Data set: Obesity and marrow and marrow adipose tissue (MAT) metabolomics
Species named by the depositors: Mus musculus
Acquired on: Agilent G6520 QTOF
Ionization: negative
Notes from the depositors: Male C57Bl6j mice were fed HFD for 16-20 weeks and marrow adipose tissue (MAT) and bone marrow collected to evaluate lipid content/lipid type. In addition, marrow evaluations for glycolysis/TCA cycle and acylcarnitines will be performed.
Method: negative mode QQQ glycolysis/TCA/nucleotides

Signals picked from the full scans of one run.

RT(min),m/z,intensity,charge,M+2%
27.00,502.267,1.7e3,-,-
27.02,280.986,3.0e3,-,-
27.02,529.296,2.6e3,-,-
27.02,488.967,1.7e3,-,-
27.03,499.284,2.0e3,-,-
27.03,418.235,1.8e3,-,-
27.05,330.981,5.1e3,1,-
27.05,538.964,2.8e3,-,-
27.05,346.881,1.8e3,-,-
27.07,462.274,3.5e3,-,-
27.07,394.979,2.7e3,-,-
27.07,473.274,2.5e3,-,-
27.07,673.350,1.8e3,1,-
27.08,433.300,7.1e3,-,-
27.10,501.270,3.1e3,-,-
27.12,380.980,7.3e3,1,-
27.12,444.977,4.4e3,1,-
27.12,588.961,2.3e3,-,-
27.12,290.910,1.8e3,-,-
27.13,248.976,7.8e4,-,-
27.13,463.272,4.4e3,-,-
27.13,430.978,4.4e3,1,-
27.13,530.321,2.7e3,-,-
27.13,494.974,2.5e3,-,-
27.13,505.285,2.0e3,-,-
27.15,480.976,1.8e3,-,-
27.15,531.307,1.7e3,-,-
27.17,407.284,4.9e3,-,-
27.17,671.340,2.0e3,-,-
27.20,249.977,3.0e3,-,-
27.20,504.299,2.5e3,-,-
27.20,505.281,2.2e3,-,-
27.26,421.230,1.0e4,1,-
27.26,227.204,2.7e3,-,-
27.28,265.151,4.3e3,1,-
27.30,241.220,2.1e3,-,-
27.33,297.156,3.6e3,-,-
27.36,256.240,3.5e3,-,-
27.36,293.182,2.9e3,-,-
27.36,255.825,1.7e3,-,-
27.38,311.172,8.5e3,1,12
27.38,517.286,2.2e3,-,-
27.40,257.822,1.7e3,-,-
27.41,325.188,6.3e3,1,-
27.41,281.252,1.9e3,-,-
27.43,585.348,4.0e3,1,16
27.46,621.325,4.5e3,1,42
27.46,339.203,1.9e3,1,-
27.48,284.271,2.0e3,-,-
27.56,635.362,2.3e3,-,-
27.61,250.982,1.7e3,-,-
27.63,486.258,1.9e3,-,-
27.70,517.285,1.9e3,-,-
27.78,388.136,2.2e3,-,-
27.86,289.915,2.2e3,-,-
27.96,330.977,2.9e3,-,-
27.96,253.021,1.8e3,-,-
27.96,389.126,1.7e3,-,-
27.99,316.066,2.1e3,-,-
28.04,380.979,3.3e3,-,-
28.06,502.267,1.7e3,-,-
28.16,330.982,2.5e3,-,-
28.18,250.984,2.1e3,-,-
28.19,365.892,1.8e3,-,-
28.21,502.261,1.8e3,-,-
28.23,330.976,2.5e3,1,-
28.23,504.289,1.7e3,-,-
28.34,327.021,3.4e3,1,-
28.38,389.125,1.7e3,-,-
28.43,248.047,1.7e3,-,-
28.53,197.810,2.0e3,-,-
28.61,529.294,2.0e3,-,-
28.62,347.091,2.4e3,-,-
28.67,331.106,1.9e3,-,-
28.72,403.000,1.7e3,-,-
28.86,250.983,1.8e3,-,-
28.91,331.105,1.7e3,-,-
28.92,329.096,1.8e3,-,-
28.99,345.093,5.3e3,1,-
28.99,280.986,2.2e3,-,-
29.04,211.934,1.9e3,-,-
29.14,248.046,2.0e3,-,-
29.19,261.059,2.0e3,-,-
29.19,212.932,1.7e3,-,-
29.25,249.036,7.1e3,-,-
29.27,256.239,1.9e3,-,-
29.30,330.980,2.8e3,-,-
29.75,341.035,1.7e3,-,-
29.80,316.066,1.7e3,-,-
29.85,330.979,2.7e3,-,-
30.07,249.032,8.2e3,-,-
30.40,212.935,1.7e3,-,-
30.53,311.910,2.3e3,-,-
31.11,257.929,1.7e3,-,-
31.46,248.046,2.2e3,-,-
32.12,195.813,1.7e3,-,-
32.37,330.979,1.8e3,-,-
32.94,176.047,2.5e3,-,-
34.38,311.911,1.8e3,-,-
34.71,248.046,2.4e3,-,-
